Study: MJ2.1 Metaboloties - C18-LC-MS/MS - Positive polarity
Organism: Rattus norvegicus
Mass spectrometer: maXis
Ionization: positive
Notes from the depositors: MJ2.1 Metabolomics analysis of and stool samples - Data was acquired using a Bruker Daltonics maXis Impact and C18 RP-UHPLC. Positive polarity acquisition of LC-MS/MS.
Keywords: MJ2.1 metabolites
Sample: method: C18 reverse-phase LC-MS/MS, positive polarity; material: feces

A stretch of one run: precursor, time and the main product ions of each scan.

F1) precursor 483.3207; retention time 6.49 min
strong (>30%): 419.3245 483.3229
medium (5-30%): 104.1070 375.2972 420.3269
weak (<5%): 105.1107 109.1012 276.1148 349.2844

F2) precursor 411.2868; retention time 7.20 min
strong (>30%): 70.0654 411.2843
medium (5-30%): 259.1666 393.3485
weak (<5%): 260.1702 271.1685 294.2777 299.1991 327.2287 394.3511

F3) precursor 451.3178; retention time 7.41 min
strong (>30%): 451.3185
weak (<5%): 70.0659 217.1509 265.0248 361.3250

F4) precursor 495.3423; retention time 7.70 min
strong (>30%): 495.3460
medium (5-30%): 71.0860 89.0598 133.0864 147.1139 222.8165 398.1573 453.3345

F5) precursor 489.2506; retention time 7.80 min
strong (>30%): 263.0581 489.2509
medium (5-30%): 181.0521 189.0054 213.0425 217.0371 227.0573 231.0517 351.1830 353.1991

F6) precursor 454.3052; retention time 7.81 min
strong (>30%): 454.3011
medium (5-30%): 289.7354 319.2615
weak (<5%): 50.0609 192.0158 194.9249 271.0529 304.2536 394.0119

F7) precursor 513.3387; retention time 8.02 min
strong (>30%): 513.3384
medium (5-30%): 77.9504 99.1159 142.0262 187.1911 191.9040 192.1301 251.1337 471.1927

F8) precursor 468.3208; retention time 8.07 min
strong (>30%): 468.3212
medium (5-30%): 172.0497 319.2608
weak (<5%): 71.9341 173.0568 180.9531 187.0365 213.0883

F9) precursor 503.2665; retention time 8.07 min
strong (>30%): 503.2668
medium (5-30%): 189.0062 199.0257 213.0416 217.0371 227.0575 231.0528 277.0732 351.1829 353.1984

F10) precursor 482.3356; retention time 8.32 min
strong (>30%): 482.3349
medium (5-30%): 78.9238 80.9480 97.9277 210.7513 281.8392 319.2607

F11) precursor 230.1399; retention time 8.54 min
strong (>30%): 121.9726 165.9626 230.1414
medium (5-30%): 118.9497 120.9647 144.9891 148.0867 180.0685 184.8884 188.9785
